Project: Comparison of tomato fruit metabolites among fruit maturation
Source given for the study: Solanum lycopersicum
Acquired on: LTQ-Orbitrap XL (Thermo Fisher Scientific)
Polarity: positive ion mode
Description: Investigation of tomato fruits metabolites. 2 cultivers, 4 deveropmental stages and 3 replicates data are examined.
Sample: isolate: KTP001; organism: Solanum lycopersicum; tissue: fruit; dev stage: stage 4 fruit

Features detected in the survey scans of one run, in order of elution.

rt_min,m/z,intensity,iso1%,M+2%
59.18,235.176,8.3e4,-,-
59.27,199.282,6.9e4,-,-
59.27,577.672,3.8e4,-,-
59.27,199.280,3.7e4,-,-
59.27,577.699,3.4e4,110,-
59.31,717.555,1.4e5,-,-
59.40,113.964,6.4e4,-,-
59.40,327.122,5.4e4,-,-
59.46,540.612,4.2e4,-,-
59.46,327.201,4.1e4,-,-
59.46,655.499,3.9e4,-,-
59.51,283.175,5.3e4,-,-
59.54,534.937,3.8e4,-,-
59.60,497.424,1.9e5,-,-
59.60,353.324,1.3e5,-,-
59.63,611.473,4.5e4,-,-
59.72,239.149,8.9e4,-,-
59.72,327.123,3.4e4,-,-
59.75,254.102,8.3e4,-,-
59.75,199.284,7.4e4,-,-
59.75,578.055,5.1e4,-,-
59.84,523.420,6.3e4,-,-
59.84,567.447,4.4e4,-,-
59.84,218.081,4.0e4,-,-
59.87,235.184,7.9e4,-,-
59.87,235.174,6.0e4,-,-
59.87,540.612,4.9e4,-,-
59.90,195.123,1.1e5,9,-
59.90,436.399,4.2e4,-,-
59.99,327.137,4.5e4,-,-
60.09,327.142,5.0e4,-,-
60.11,141.959,8.8e4,-,-
60.11,479.394,8.2e4,-,-
60.11,327.130,5.6e4,-,-
60.15,151.097,1.8e5,-,-
60.24,578.096,4.2e4,-,-
60.27,435.368,1.5e5,29,-
60.27,327.125,4.9e4,-,-
60.36,409.372,6.4e4,-,-
60.39,199.284,6.1e4,-,-
60.39,107.070,5.9e4,-,-
60.39,392.373,4.6e4,-,-
60.39,110.020,4.5e4,-,-
60.39,327.122,4.2e4,-,-
60.43,104.107,4.3e4,-,-
60.43,578.277,3.9e4,-,-
60.43,578.213,3.9e4,-,-
60.46,578.108,4.1e4,-,-
60.46,578.150,3.6e4,-,-
60.49,535.271,3.5e4,-,-
60.52,408.368,2.7e5,-,-
60.52,171.102,3.7e4,-,-
60.55,348.319,4.4e4,-,-
60.62,364.342,1.5e5,-,-
60.65,347.316,1.7e5,-,-
60.65,195.088,1.0e5,-,-
60.71,303.289,3.4e4,-,-
60.74,199.286,5.8e4,-,-
60.74,256.082,3.8e4,-,-
60.90,578.011,3.7e4,-,-
60.90,235.169,3.5e4,-,-
60.96,818.914,3.6e4,-,-
60.99,327.116,4.5e4,-,-
61.02,235.175,7.1e4,-,-
61.02,235.186,6.6e4,-,-
61.02,577.965,3.9e4,-,-
61.04,352.321,4.2e4,-,-
61.07,327.112,5.5e4,-,-
61.10,577.979,4.3e4,-,-
61.10,327.134,4.2e4,-,-
61.12,282.284,1.1e5,-,-
61.12,282.273,8.2e4,-,-
61.12,235.176,6.5e4,-,-
61.15,199.284,6.8e4,-,-
61.15,282.286,5.8e4,-,-
61.15,282.271,5.6e4,-,-
61.15,137.096,5.2e4,-,-
61.15,283.276,4.9e4,-,-
61.15,149.132,3.7e4,-,-
61.15,190.056,3.7e4,-,-
61.18,247.242,1.8e5,24,-
61.18,390.313,5.7e4,-,-
61.18,190.059,3.5e4,-,-
61.20,265.253,2.9e5,18,-
61.23,382.204,3.9e4,-,-
61.23,577.956,3.5e4,-,-
61.23,190.065,3.5e4,-,-
61.26,282.274,7.2e4,-,-
61.31,190.062,3.9e4,-,-
61.31,190.049,3.7e4,-,-
61.31,190.053,3.7e4,-,-
61.31,190.069,3.5e4,-,-
61.36,235.176,6.3e4,-,-
61.48,327.122,3.8e4,-,-
61.51,199.281,4.5e4,-,-
61.54,199.286,6.7e4,-,-
61.54,577.840,3.4e4,-,-
61.57,327.112,5.4e4,-,-
61.63,195.088,1.0e5,10,-
61.70,540.612,4.0e4,-,-
61.76,327.118,5.6e4,-,-
61.82,199.286,4.9e4,-,-
61.85,372.347,5.6e4,21,-
61.85,327.130,3.9e4,-,-
61.98,199.282,4.9e4,-,-
61.98,235.175,4.7e4,-,-
62.04,270.279,6.1e4,-,-
62.20,199.279,6.4e4,-,-
62.20,341.196,3.7e4,-,-
62.23,578.146,3.8e4,-,-
62.32,235.176,8.0e4,-,-
62.32,235.185,7.9e4,-,-
62.32,235.186,7.1e4,-,-
62.32,199.277,6.4e4,-,-
62.32,236.092,6.1e4,-,-
62.36,235.175,7.4e4,-,-
62.36,235.169,3.8e4,-,-
62.51,578.147,4.0e4,-,-
62.55,515.421,4.7e4,33,-
62.55,327.111,4.3e4,-,-
62.58,199.278,8.1e4,-,-
62.58,327.099,4.8e4,-,-
62.64,327.105,4.8e4,-,-
62.73,235.174,7.5e4,-,-
62.82,235.190,3.5e4,-,-
62.86,327.113,4.5e4,-,-
62.95,199.277,7.0e4,-,-
62.95,578.035,5.7e4,-,-
62.95,327.119,3.9e4,-,-
62.95,577.987,3.4e4,-,-
63.05,354.337,1.0e5,24,-
63.08,235.176,8.9e4,-,-
63.11,327.110,5.3e4,-,-
63.14,577.880,3.4e4,-,-
63.24,327.099,4.9e4,-,-
63.24,540.947,3.5e4,-,-
63.33,199.271,4.8e4,-,-
63.40,199.273,5.6e4,-,-
63.40,577.900,3.7e4,-,-
63.43,195.088,1.1e5,-,-
63.59,199.274,7.6e4,-,-
63.59,309.988,3.9e4,-,-
63.59,577.860,3.7e4,-,-
63.62,235.184,9.1e4,-,-
63.62,130.526,4.0e4,-,-
63.68,540.612,4.7e4,-,-
63.75,577.892,4.9e4,-,-
63.75,327.099,4.5e4,-,-
63.91,327.107,4.1e4,-,-
64.00,199.272,6.2e4,-,-
64.26,577.837,3.4e4,-,-
64.32,336.202,3.4e4,-,-
64.35,235.186,5.3e4,-,-
64.35,577.869,3.9e4,-,-
64.38,199.268,6.2e4,-,-
64.38,327.110,5.7e4,-,-
64.38,235.174,5.4e4,-,-
64.38,130.526,4.2e4,-,-
64.38,577.998,4.1e4,-,-
64.45,327.127,4.0e4,-,-
64.54,578.202,3.7e4,-,-
64.58,195.088,9.3e4,-,-
64.58,327.121,4.0e4,-,-
64.77,327.111,6.0e4,-,-
64.86,102.093,3.9e4,-,-
64.99,235.175,5.8e4,-,-
65.02,577.893,3.9e4,-,-
65.02,142.050,3.4e4,-,-
65.05,577.868,3.4e4,-,-
65.08,199.269,6.6e4,-,-
65.08,578.028,3.9e4,-,-
65.11,578.124,3.7e4,-,-
65.14,327.084,5.0e4,-,-
65.21,578.045,3.4e4,-,-
65.24,199.269,6.3e4,-,-
65.27,577.791,3.8e4,-,-
65.30,327.099,6.5e4,-,-
65.30,577.944,4.1e4,-,-
65.33,199.268,5.3e4,-,-
65.37,554.176,3.7e4,35,-
65.40,371.101,8.0e4,28,13
65.40,327.091,4.9e4,-,-
65.49,513.405,6.5e4,37,-
65.75,235.184,8.8e4,-,-
65.75,235.176,7.7e4,-,-
65.78,577.610,4.7e4,-,-
65.81,327.094,5.0e4,-,-
65.88,235.186,4.8e4,-,-
65.91,577.803,4.4e4,-,-
65.94,540.612,4.8e4,-,-
66.00,577.898,3.9e4,-,-
66.07,235.176,7.2e4,-,-
66.20,157.086,4.9e4,-,-
66.20,577.993,4.0e4,-,-
66.29,327.080,4.9e4,-,-
66.32,199.266,6.5e4,-,-
66.32,235.175,5.0e4,-,-
66.39,327.085,4.9e4,-,-
66.42,534.936,3.8e4,-,-
66.58,199.270,3.6e4,-,-
66.64,327.091,5.9e4,-,-
66.64,578.096,3.8e4,-,-
66.64,577.993,3.5e4,-,-
66.68,199.265,6.6e4,-,-
66.77,284.295,1.9e5,23,-
66.80,327.100,4.0e4,-,-
66.84,199.266,5.2e4,-,-
66.84,111.020,3.9e4,-,-
66.84,577.954,3.7e4,-,-
66.87,327.104,5.0e4,-,-
66.87,577.940,3.4e4,-,-
66.93,235.175,5.5e4,-,-
67.06,327.092,6.1e4,-,-
67.09,199.267,7.0e4,-,-
67.09,578.029,3.6e4,-,-
67.19,235.176,6.9e4,-,-
67.19,327.085,3.5e4,-,-
67.29,327.080,4.9e4,-,-
67.45,199.264,5.3e4,-,-
67.48,577.933,3.5e4,-,-
67.51,199.269,4.2e4,-,-
67.54,338.342,6.6e4,25,-
67.57,384.347,5.7e4,28,-
67.61,625.276,7.3e4,-,-
67.61,534.937,3.8e4,-,-
67.61,235.190,3.8e4,-,-
67.61,327.101,3.5e4,-,-
67.64,540.612,4.3e4,-,-
67.67,235.184,1.0e5,-,-
67.77,310.310,4.7e4,-,-
67.77,327.107,4.4e4,-,-
67.80,578.057,3.7e4,-,-
67.86,235.174,6.2e4,-,-
67.86,199.267,5.7e4,-,-
67.86,578.188,4.0e4,-,-
68.02,199.269,5.9e4,-,-
68.02,327.100,3.4e4,-,-
68.05,540.612,4.0e4,-,-
68.12,230.102,1.5e5,-,-
68.12,327.092,5.9e4,-,-
68.15,235.176,9.2e4,-,-
68.37,235.184,9.8e4,-,-
68.40,199.270,6.0e4,-,-
68.40,327.104,5.9e4,-,-
68.47,235.172,3.6e4,-,-
68.62,199.272,6.3e4,-,-
68.62,327.107,5.0e4,-,-
68.66,577.951,4.6e4,-,-
68.72,327.085,4.3e4,-,-
68.75,327.089,4.7e4,-,-
68.82,327.095,4.6e4,-,-
68.88,235.174,4.4e4,-,-
69.14,540.612,4.6e4,-,-
69.14,534.937,3.5e4,-,-
69.20,199.273,6.8e4,-,-
69.20,577.929,4.4e4,-,-
69.46,327.098,5.6e4,-,-
69.52,577.872,3.6e4,-,-
69.59,199.264,4.8e4,-,-
69.65,199.267,5.2e4,-,-
69.71,219.076,3.4e4,-,-
69.81,199.270,5.7e4,-,-
69.81,139.075,3.7e4,-,-
69.91,327.106,5.5e4,-,-
69.97,235.184,7.8e4,-,-
70.04,235.175,5.7e4,-,-
70.10,327.096,5.3e4,-,-
70.16,195.088,7.5e4,-,-
70.20,327.086,3.5e4,-,-
70.23,786.601,4.1e4,-,-
70.26,235.176,7.4e4,-,-
70.26,204.087,4.8e4,-,-
70.29,199.272,6.4e4,-,-
70.36,534.937,3.7e4,-,-
70.39,327.093,3.6e4,-,-
70.58,540.947,3.8e4,-,-
70.58,545.944,3.5e4,-,-
70.61,235.176,9.2e4,-,-
70.68,577.880,3.6e4,-,-
71.00,327.087,6.0e4,-,-
71.00,534.937,5.1e4,-,-
71.10,540.947,4.1e4,-,-
71.20,199.272,6.0e4,-,-
71.32,534.937,4.2e4,-,-
71.36,628.195,4.9e4,42,36
71.39,235.185,7.6e4,-,-
71.39,199.273,5.8e4,-,-
71.52,327.102,5.0e4,-,-
71.65,327.096,5.7e4,-,-
71.65,578.041,3.9e4,-,-
71.71,235.175,5.1e4,-,-
71.74,327.111,3.5e4,-,-
71.77,195.088,6.1e4,-,-
71.90,235.176,6.6e4,-,-
71.94,235.186,5.8e4,-,-
71.94,327.119,4.6e4,-,-
71.94,578.146,3.4e4,-,-
71.97,199.272,5.4e4,-,-
72.19,327.101,5.7e4,-,-
72.19,199.272,4.1e4,-,-
72.26,534.937,3.4e4,-,-
72.32,327.112,4.3e4,-,-
72.32,578.209,3.5e4,-,-
72.39,540.612,4.5e4,-,-
72.45,235.176,7.4e4,-,-
72.45,327.104,3.5e4,-,-
72.65,327.091,4.5e4,-,-
72.68,578.094,3.4e4,-,-
72.71,195.088,5.9e4,-,-
72.75,130.050,2.9e5,-,-
72.75,540.612,4.7e4,-,-
72.81,578.080,3.9e4,-,-
72.84,235.177,9.4e4,-,-
72.88,327.120,4.6e4,-,-
72.97,130.050,2.6e5,-,-
72.97,235.184,9.8e4,-,-
73.00,199.279,6.2e4,-,-
73.00,235.189,4.9e4,-,-
73.00,327.116,3.6e4,-,-
73.43,149.023,7.8e4,-,-
73.43,235.175,5.3e4,-,-
73.46,391.284,3.0e5,29,-
73.46,279.159,4.7e4,-,-
73.49,261.148,3.8e4,-,-
73.62,235.176,9.3e4,-,-
73.62,199.279,5.9e4,-,-
73.62,288.253,4.4e4,-,-
73.72,327.118,3.9e4,-,-
73.78,534.937,4.4e4,-,-
73.91,238.071,1.2e5,-,-
73.98,199.274,5.6e4,-,-
73.98,235.175,5.5e4,-,-
74.10,235.185,7.9e4,-,-
74.10,235.176,6.2e4,-,-
74.10,327.106,5.3e4,-,-
74.13,195.088,5.5e4,-,-
74.16,199.272,4.6e4,-,-
74.38,235.184,1.0e5,-,-
74.38,235.176,8.3e4,-,-
74.38,199.275,5.8e4,-,-
74.48,327.102,3.5e4,-,-
74.55,376.045,3.4e4,-,-
74.65,235.186,6.3e4,-,-
74.68,130.050,2.4e5,-,-
74.74,199.276,4.6e4,-,-
74.81,818.412,3.9e4,-,-
74.97,235.175,6.5e4,-,-
75.07,199.277,5.3e4,-,-
75.07,327.080,4.7e4,-,-
75.13,327.096,3.9e4,-,-
75.23,811.418,9.4e4,-,-
75.23,235.176,7.7e4,-,-
75.27,534.937,4.5e4,-,-
75.33,540.612,5.0e4,75,-
75.33,818.914,4.6e4,-,-
75.59,199.276,5.1e4,-,-
75.66,235.174,4.7e4,-,-
75.72,199.271,6.4e4,-,-
75.72,111.020,6.1e4,-,-
75.79,327.097,4.3e4,-,-
76.11,199.280,5.6e4,-,-
76.11,577.981,3.5e4,-,-
76.15,327.103,4.8e4,-,-
76.60,702.214,6.2e4,50,42
76.60,818.412,3.4e4,109,-
76.67,327.103,4.0e4,-,-
76.96,199.279,4.2e4,-,-
77.03,756.554,3.4e4,56,-
77.09,327.087,3.9e4,-,-
77.19,235.175,7.9e4,-,-
77.19,235.186,6.3e4,-,-
77.19,535.271,3.5e4,-,-
77.26,235.184,1.1e5,-,-
77.26,235.177,8.5e4,-,-
77.45,327.096,3.7e4,-,-
77.48,378.043,3.5e4,-,-
77.58,327.109,4.2e4,-,-
77.61,199.283,4.8e4,-,-
77.61,195.088,4.7e4,-,-
77.71,235.175,7.5e4,-,-
77.81,199.286,4.8e4,-,-
77.81,327.103,4.6e4,-,-
78.10,235.175,5.6e4,-,-
78.10,235.187,4.7e4,-,-
78.14,818.412,3.8e4,-,-
78.30,235.184,1.0e5,-,-
78.30,235.176,9.0e4,-,-
78.36,235.177,7.5e4,-,-
78.36,195.088,4.1e4,-,-
78.36,199.287,3.8e4,-,-
78.49,327.113,3.6e4,-,-
78.89,235.177,1.1e5,-,-
79.02,327.107,4.1e4,-,-
79.05,199.287,4.1e4,-,-
79.15,327.100,3.4e4,-,-
79.37,199.288,5.3e4,-,-
79.47,235.176,7.1e4,-,-
79.47,535.271,3.5e4,-,-
79.51,199.290,5.0e4,-,-
79.51,327.109,4.4e4,-,-
